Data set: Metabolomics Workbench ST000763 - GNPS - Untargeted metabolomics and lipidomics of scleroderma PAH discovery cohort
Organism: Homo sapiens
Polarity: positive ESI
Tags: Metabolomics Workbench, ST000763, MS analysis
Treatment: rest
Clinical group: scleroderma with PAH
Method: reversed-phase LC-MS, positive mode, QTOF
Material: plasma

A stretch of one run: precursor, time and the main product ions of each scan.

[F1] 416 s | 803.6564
# M/Z	I(rel)
184.074	0.260
720.581	0.052
743.561	0.031
743.588	0.027
744.578	0.063
745.594	0.617
803.659	1.000

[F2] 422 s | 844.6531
# M/Z	I(rel)
184.073	0.177
786.600	1.000

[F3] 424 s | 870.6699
# M/Z	I(rel)
184.073	0.113
812.616	1.000
870.667	0.242

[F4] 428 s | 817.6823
# M/Z	I(rel)
184.073	0.450
465.343	0.037
758.535	0.037
759.563	0.051
759.639	0.879
817.676	1.000

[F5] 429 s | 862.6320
# M/Z	I(rel)
184.073	0.214
762.599	0.418
763.603	0.826
862.626	1.000

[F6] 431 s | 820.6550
# M/Z	I(rel)
184.074	0.407
579.537	0.063
580.537	0.216
721.557	0.160
762.600	1.000

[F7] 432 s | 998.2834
# M/Z	I(rel)
221.084	0.034
267.003	0.016
281.050	0.057
341.019	0.072
355.067	0.191
371.103	0.270
429.092	0.184
445.109	0.068
445.126	0.091
503.102	0.080
519.148	0.026
963.222	0.043
963.262	0.091
998.288	1.000

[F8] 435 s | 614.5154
# M/Z	I(rel)
83.088	0.061
100.112	0.245
252.980	0.041
267.003	0.070
281.019	0.065
295.033	0.030
309.050	0.023
313.270	0.023
429.237	0.036
563.359	0.051
579.361	0.104
579.391	0.021
597.388	0.042
614.516	1.000

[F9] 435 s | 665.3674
# M/Z	I(rel)
159.081	0.110
215.083	0.065
215.144	0.187
241.059	0.135
271.209	0.065
279.114	0.060
361.099	0.054
417.156	0.069
493.206	0.075
511.197	0.153
567.262	1.000
605.334	0.132
623.331	0.925
665.377	0.568

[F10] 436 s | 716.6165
# M/Z	I(rel)
83.089	0.025
100.114	0.302
321.209	0.032
322.216	0.024
327.291	0.025
339.291	0.128
378.277	0.074
413.778	0.020
414.294	0.030
506.348	0.035
575.509	0.021
575.550	0.036
656.454	0.019
716.615	1.000

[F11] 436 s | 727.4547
# M/Z	I(rel)
337.280	0.131
392.288	0.071
416.314	0.182
425.314	1.000
709.620	0.047

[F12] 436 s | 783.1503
# M/Z	I(rel)
125.001	0.048
184.074	1.000
641.570	0.063
723.499	0.133
723.537	0.299

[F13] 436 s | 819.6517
# M/Z	I(rel)
579.535	1.000
657.624	0.047
720.553	0.703
759.511	0.075
761.584	0.040

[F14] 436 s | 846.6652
# M/Z	I(rel)
184.074	0.201
788.617	1.000

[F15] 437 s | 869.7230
# M/Z	I(rel)
184.073	0.171
811.668	1.000
869.710	0.129

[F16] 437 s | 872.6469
# M/Z	I(rel)
184.073	0.171
219.175	0.044
785.539	0.021
785.653	0.070
789.621	0.090
799.542	0.018
814.636	0.341
855.601	0.029
872.653	1.000

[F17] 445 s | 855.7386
# M/Z	I(rel)
184.074	0.142
612.570	0.048
736.565	0.173
738.642	0.059
756.585	0.074
756.642	0.054
795.635	1.000
796.620	0.242
797.625	0.929
825.597	0.065

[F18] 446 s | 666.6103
# M/Z	I(rel)
100.113	0.265
236.241	0.118
237.240	0.122
264.271	0.030
369.352	0.031
530.536	0.032
531.538	0.038
548.546	0.129
549.542	0.563
566.549	0.046
567.554	0.184
567.577	0.038
666.603	1.000

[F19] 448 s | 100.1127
# M/Z	I(rel)
53.042	0.057
55.058	1.000
83.088	0.708
100.114	0.521

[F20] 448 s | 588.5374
# M/Z	I(rel)
74.094	0.044
100.112	0.480
588.538	1.000

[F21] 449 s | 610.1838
# M/Z	I(rel)
147.065	0.022
221.084	0.097
266.999	0.098
281.051	0.107
355.071	0.556
400.983	0.061
415.038	0.048
575.500	0.031
610.185	1.000

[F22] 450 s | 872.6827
# M/Z	I(rel)
184.073	0.158
814.629	1.000

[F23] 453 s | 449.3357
# M/Z	I(rel)
59.063	0.191
162.947	0.212
262.249	0.118
410.299	0.099
410.316	0.118
419.314	1.000
449.338	0.279

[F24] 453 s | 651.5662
# M/Z	I(rel)
59.063	0.255
100.111	0.024
101.120	0.020
252.269	0.013
264.267	0.069
282.280	0.062
459.285	0.017
534.507	0.054
534.527	0.151
552.520	0.019
552.534	0.057
552.549	0.091
651.567	1.000

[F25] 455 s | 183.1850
# M/Z	I(rel)
84.083	0.031
99.054	0.076
101.110	0.017
141.067	0.020
141.099	0.171
183.187	1.000

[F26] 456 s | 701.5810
# M/Z	I(rel)
59.066	0.286
184.074	1.000
337.266	0.085
518.278	0.106
683.610	0.486

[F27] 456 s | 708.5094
# M/Z	I(rel)
478.328	0.054
495.260	0.235
551.325	0.256
551.348	0.087
593.567	0.091
607.395	0.706
663.447	0.522
667.198	0.240
667.232	0.456
667.252	0.336
708.511	1.000

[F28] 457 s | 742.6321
# M/Z	I(rel)
100.113	0.293
184.072	1.000
601.502	0.196
601.549	0.261
707.493	0.071
707.523	0.177
742.623	0.885

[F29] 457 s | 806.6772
# M/Z	I(rel)
184.072	0.519
386.274	0.067
387.280	0.067
389.307	0.074
421.312	0.046
586.586	0.091
604.596	0.280
747.509	0.087
748.564	0.057
748.618	1.000
766.534	0.115
777.098	0.079
777.118	0.068
804.058	0.160

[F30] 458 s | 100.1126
# M/Z	I(rel)
55.058	1.000
83.088	0.738
100.114	0.553

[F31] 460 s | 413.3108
# M/Z	I(rel)
88.117	0.037
100.113	0.145
162.949	0.232
222.022	0.014
236.240	0.015
240.027	0.030
264.267	0.111
301.141	0.068
378.284	0.038
404.306	0.321
413.314	1.000

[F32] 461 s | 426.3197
# M/Z	I(rel)
83.084	0.026
86.098	0.021
100.113	0.132
118.920	0.021
135.927	0.009
162.945	0.198
184.066	0.016
222.018	0.011
222.029	0.011
264.271	0.142
288.928	0.020
404.318	0.015
417.312	0.172
426.319	1.000

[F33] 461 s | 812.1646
# M/Z	I(rel)
184.072	0.896
626.583	0.213
628.599	0.156
652.598	0.183
750.562	0.210
751.583	0.223
752.574	0.190
776.581	0.222
777.597	0.161
787.673	0.713
788.673	0.686
809.648	1.000
810.653	0.766
812.161	0.817

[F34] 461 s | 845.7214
# M/Z	I(rel)
184.073	0.182
787.669	1.000
845.716	0.206

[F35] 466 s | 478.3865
# M/Z	I(rel)
88.078	0.555
88.113	0.752
162.947	0.062
418.331	0.264
426.319	0.100
426.827	0.067
450.212	0.114
460.188	0.277
460.202	0.092
478.385	1.000

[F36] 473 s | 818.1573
# M/Z	I(rel)
184.073	0.453
185.078	0.089
503.345	0.034
637.639	0.092
654.644	0.027
655.645	0.210
759.556	0.060
760.605	0.032
799.688	0.039
811.668	0.037
812.671	0.039
813.658	0.030
813.686	0.071
818.148	1.000

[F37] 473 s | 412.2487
# M/Z	I(rel)
83.086	0.167
100.113	1.000
395.226	0.105
412.250	0.937

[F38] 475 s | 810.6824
# M/Z	I(rel)
184.073	0.323
262.253	0.070
264.268	0.165
612.607	0.116
627.595	0.044
630.618	0.471
648.628	0.064
751.580	0.161
792.669	1.000

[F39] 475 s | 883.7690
# M/Z	I(rel)
604.603	0.091
764.593	0.137
766.657	0.188
784.667	0.092
823.663	1.000
825.656	0.221
883.764	0.096

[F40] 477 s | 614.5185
# M/Z	I(rel)
100.112	0.105
313.273	0.057
314.279	0.130
315.281	0.091
339.292	0.069
340.293	0.102
341.297	0.071
579.525	1.000
614.520	0.359

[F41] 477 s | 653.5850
# M/Z	I(rel)
59.063	0.524
60.069	0.025
338.277	0.119
635.594	0.041
653.591	1.000

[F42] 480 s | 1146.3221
# M/Z	I(rel)
221.081	0.035
267.005	0.014
281.052	0.052
341.019	0.051
355.067	0.158
371.102	0.204
429.086	0.143
445.124	0.147
503.111	0.086
519.138	0.013
651.132	0.030
823.676	0.051
1111.285	0.186
1146.328	1.000

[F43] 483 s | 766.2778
# M/Z	I(rel)
100.113	0.192
184.079	0.027
307.267	0.017
492.382	0.095
493.372	0.011
576.490	0.024
579.535	0.012
579.549	0.035
580.534	0.089
581.547	0.112
625.515	0.012
736.601	0.040
766.283	1.000

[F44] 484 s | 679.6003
# M/Z	I(rel)
59.063	0.472
369.356	0.022
381.303	0.023
562.556	0.046
579.565	0.026
579.592	0.031
580.585	0.032
581.550	0.046
585.580	0.022
602.594	0.023
603.572	0.037
603.596	0.037
620.618	0.022
679.595	1.000

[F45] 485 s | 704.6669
# M/Z	I(rel)
59.062	0.113
184.073	0.031
185.076	0.009
610.581	0.006
628.603	0.025
646.607	0.008
702.457	0.006
704.664	1.000

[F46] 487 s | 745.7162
# M/Z	I(rel)
262.253	0.104
264.268	0.088
610.594	0.085
628.603	1.000
646.614	0.314
745.719	0.227

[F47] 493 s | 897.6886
# M/Z	I(rel)
778.607	0.160
837.681	1.000
839.690	0.049
845.663	0.100
897.683	0.819

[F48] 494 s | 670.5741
# M/Z	I(rel)
100.112	0.203
165.092	0.086
167.086	0.419
242.155	0.193
369.348	0.317
369.370	0.058
652.594	0.043
653.522	0.037
670.569	1.000

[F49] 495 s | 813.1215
# M/Z	I(rel)
184.072	0.122
264.268	0.260
614.624	0.132
632.636	0.411
794.690	1.000
795.688	0.062
813.111	0.053

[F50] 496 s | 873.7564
# M/Z	I(rel)
184.073	0.157
815.698	1.000
873.749	0.241

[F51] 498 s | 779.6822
# M/Z	I(rel)
100.113	0.436
101.114	0.109
221.047	0.130
222.046	0.076
473.329	0.112
474.329	0.169
479.373	0.095
480.376	0.145
506.392	0.128
662.645	0.275
680.653	0.437
726.619	0.109
744.626	1.000
762.646	0.093

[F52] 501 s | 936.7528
# M/Z	I(rel)
184.073	0.065
851.697	0.062
878.697	1.000
936.748	0.226

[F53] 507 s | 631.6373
# M/Z	I(rel)
100.113	0.072
252.268	0.109
253.271	0.073
262.256	0.049
264.270	1.000
265.273	0.670
282.279	0.120
283.284	0.084
429.386	0.048
601.608	0.054
613.609	0.413

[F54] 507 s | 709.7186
# M/Z	I(rel)
88.113	0.279
236.236	0.205
264.267	0.042
586.589	0.091
604.601	1.000
610.617	0.044
622.609	0.358
709.716	0.985

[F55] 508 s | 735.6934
# M/Z	I(rel)
88.114	0.170
184.074	0.139
264.267	0.213
447.321	0.041
612.607	0.107
618.609	0.233
630.618	1.000
636.631	0.332
648.624	0.321

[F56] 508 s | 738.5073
# M/Z	I(rel)
165.091	0.140
310.141	0.123
429.370	0.016
738.505	1.000

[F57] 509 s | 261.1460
# M/Z	I(rel)
98.976	1.000
99.977	0.492
140.004	0.297
141.005	0.260
158.997	0.316
159.033	0.353
159.998	0.496
160.035	0.436
201.029	0.044

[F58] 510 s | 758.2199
# M/Z	I(rel)
147.067	0.018
184.068	0.009
207.034	0.018
221.083	0.037
267.001	0.008
281.053	0.178
295.104	0.010
326.969	0.015
341.019	0.075
355.068	0.049
415.036	0.048
429.091	0.095
503.110	0.127
758.221	1.000

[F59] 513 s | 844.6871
# M/Z	I(rel)
184.073	1.000
219.174	0.111
243.079	0.175
299.144	0.086
351.136	0.234
407.200	0.307
589.404	0.125
645.464	0.220
767.473	0.086
784.570	0.192
785.566	0.109
786.584	0.132
786.612	0.172
827.671	0.996

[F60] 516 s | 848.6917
# M/Z	I(rel)
184.073	0.367
184.078	0.213
471.045	0.157
609.262	0.143
723.345	1.000
753.370	0.159
770.585	0.201
780.559	0.162
783.421	0.203
788.486	0.163
788.523	0.136
788.577	0.366
788.607	0.502
813.488	0.468

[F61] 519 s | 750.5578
# M/Z	I(rel)
88.113	0.078
618.601	0.028
633.632	0.052
650.621	0.029
650.659	0.031
651.650	0.117
663.458	0.027
705.491	0.032
709.367	0.624
750.557	1.000

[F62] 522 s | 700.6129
# M/Z	I(rel)
148.117	0.039
315.256	0.063
369.350	0.613
370.357	0.906
371.357	0.589
372.362	0.059
565.469	0.069
580.538	0.439
602.521	0.475
647.563	0.061
665.571	0.061
665.595	0.132
683.597	0.106
700.614	1.000

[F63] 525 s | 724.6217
# M/Z	I(rel)
100.113	0.054
293.211	0.021
369.348	0.153
581.350	0.054
619.625	0.031
620.398	0.025
633.632	0.069
664.472	0.045
689.554	0.026
706.521	0.026
707.507	0.526
724.628	1.000

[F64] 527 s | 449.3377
# M/Z	I(rel)
59.062	1.000
241.062	0.110
350.202	0.066
350.341	0.231
366.179	0.101
389.100	0.104
449.339	0.861

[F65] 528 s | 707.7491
# M/Z	I(rel)
268.301	0.124
590.622	0.179
608.632	1.000
620.633	0.072

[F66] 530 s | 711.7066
# M/Z	I(rel)
59.063	0.083
60.066	0.021
264.265	0.023
265.276	0.021
266.276	0.021
283.295	0.012
412.345	0.012
632.640	0.032
633.633	0.009
634.639	0.106
635.643	0.046
652.645	0.014
694.600	0.040
711.705	1.000

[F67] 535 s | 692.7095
# M/Z	I(rel)
59.063	0.615
100.115	0.072
327.336	0.116
339.288	0.708
393.331	0.304
577.521	0.107
593.583	0.306
647.454	0.613
648.457	0.106
657.585	1.000
657.634	0.086
674.585	0.065
674.633	0.072
674.663	0.166

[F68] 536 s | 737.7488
# M/Z	I(rel)
59.063	0.252
88.114	0.183
264.269	0.174
431.279	0.074
579.534	0.201
614.619	0.076
620.622	0.058
632.632	0.654
638.650	0.185
646.647	0.106
650.645	0.421
702.571	0.315
720.517	0.438
737.747	1.000

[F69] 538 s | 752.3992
# M/Z	I(rel)
88.112	0.049
635.654	0.042
646.652	0.104
647.641	0.085
647.668	0.042
652.659	0.147
653.663	0.182
665.667	0.051
711.379	1.000

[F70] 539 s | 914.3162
# M/Z	I(rel)
100.111	0.073
631.491	0.062
854.517	0.024
878.719	0.024
879.743	0.150
914.317	1.000

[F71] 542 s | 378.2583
# M/Z	I(rel)
100.113	0.091
201.046	0.234
256.960	0.206
257.922	0.049
257.975	0.215
279.093	1.000

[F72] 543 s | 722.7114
# M/Z	I(rel)
59.064	0.117
264.272	0.009
355.379	0.006
579.538	0.008
605.632	0.008
605.660	0.006
607.577	0.007
622.653	0.014
623.656	0.096
628.637	0.011
646.649	0.038
664.666	0.008
720.422	0.013
722.712	1.000

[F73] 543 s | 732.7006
# M/Z	I(rel)
88.112	0.128
184.073	0.092
281.183	0.019
337.269	0.038
370.354	0.055
371.350	0.045
435.384	0.036
547.329	0.055
645.603	0.035
646.639	0.040
664.655	0.013
697.597	0.028
715.523	0.035
732.696	1.000

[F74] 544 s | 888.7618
# M/Z	I(rel)
259.205	0.052
261.223	0.043
573.492	0.073
575.509	0.109
577.522	0.086
589.478	0.065
590.475	0.054
591.492	0.074
597.479	0.085
603.524	0.048
784.597	0.043
853.732	0.815
871.725	0.059
888.756	1.000

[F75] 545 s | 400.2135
# M/Z	I(rel)
74.098	0.245
88.079	0.599
88.114	1.000
100.111	0.350
128.951	0.074
256.954	0.209
271.154	0.141
337.930	0.090
339.943	0.120
339.984	0.120
400.214	0.732

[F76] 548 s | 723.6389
# M/Z	I(rel)
59.062	0.079
184.075	0.026
369.340	0.032
370.354	0.021
424.392	0.013
551.339	0.039
580.541	0.017
607.411	0.021
608.554	0.023
608.572	0.049
618.624	0.021
663.449	0.052
663.477	0.016
723.636	1.000

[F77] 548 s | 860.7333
# M/Z	I(rel)
100.113	0.040
184.075	0.073
397.382	0.146
547.472	0.067
549.488	0.033
563.469	0.049
573.490	0.034
575.505	0.055
587.466	0.064
615.494	0.035
756.609	0.042
843.685	0.036
843.721	0.083
860.732	1.000

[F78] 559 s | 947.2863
# M/Z	I(rel)
59.063	0.050
100.110	0.006
793.642	0.009
947.284	1.000

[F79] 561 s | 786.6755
# M/Z	I(rel)
100.113	0.101
184.073	0.663
319.227	0.035
365.323	0.029
369.352	0.057
786.672	1.000

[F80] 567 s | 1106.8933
# M/Z	I(rel)
184.076	0.011
369.352	0.174
395.366	0.015
421.258	0.018
423.270	0.012
677.486	0.020
703.514	0.245
1071.853	0.016
1071.875	0.027
1089.842	0.019
1089.887	0.032
1106.893	1.000

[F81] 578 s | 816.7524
# M/Z	I(rel)
517.425	0.231
519.441	1.000
521.457	0.370
543.439	0.090
545.457	0.253
547.472	0.129
571.472	0.220
573.489	0.193
599.503	0.656
601.518	0.152
781.667	0.056
799.681	0.408

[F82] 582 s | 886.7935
# M/Z	I(rel)
575.502	1.000
577.518	0.061
613.482	0.046
869.720	0.229

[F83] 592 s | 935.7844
# M/Z	I(rel)
59.063	0.059
850.698	0.148
875.645	0.008
891.688	0.011
932.805	0.012
935.780	1.000

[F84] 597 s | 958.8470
# M/Z	I(rel)
875.706	0.076
876.711	1.000
900.718	0.045

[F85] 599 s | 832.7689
# M/Z	I(rel)
533.456	0.201
535.472	1.000
537.486	0.068
547.472	0.232
559.473	0.189
561.488	0.547
573.488	0.687
575.505	0.111
587.502	0.240
601.519	0.156
815.711	0.151

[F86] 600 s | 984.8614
# M/Z	I(rel)
902.725	1.000

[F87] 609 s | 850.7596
# M/Z	I(rel)
549.484	0.092
550.486	0.070
551.498	0.111
552.493	0.110
553.511	0.077
573.490	0.083
575.500	0.165
576.504	0.137
577.510	0.184
578.506	0.052
579.521	0.064
815.659	0.078
833.741	0.077
850.767	1.000

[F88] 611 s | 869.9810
# M/Z	I(rel)
88.111	0.056
265.269	0.437
337.273	0.438
573.496	0.143
579.522	0.430
580.548	0.431
587.580	0.578
782.566	1.000
852.688	0.522

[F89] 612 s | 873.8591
# M/Z	I(rel)
261.222	0.080
263.237	0.067
573.487	0.388
574.490	0.623
575.501	0.754
576.504	1.000
577.517	0.379
578.521	0.590
599.501	0.655
600.505	0.980
601.519	0.168
602.520	0.363
838.735	0.159
856.744	0.906

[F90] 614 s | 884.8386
# M/Z	I(rel)
537.492	0.075
563.505	0.191
565.518	0.078
585.484	0.133
586.593	0.063
587.504	1.000
589.519	0.124
597.492	0.065
599.504	0.593
602.587	0.096
604.604	0.132
611.502	0.079
866.829	0.286
867.742	0.351

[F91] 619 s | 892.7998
# M/Z	I(rel)
88.074	0.023
88.111	0.050
100.119	0.028
264.265	0.023
323.088	0.052
552.502	0.061
575.511	0.035
577.521	0.097
827.652	0.046
827.676	0.094
857.674	0.025
857.699	0.110
857.745	0.025
892.809	1.000
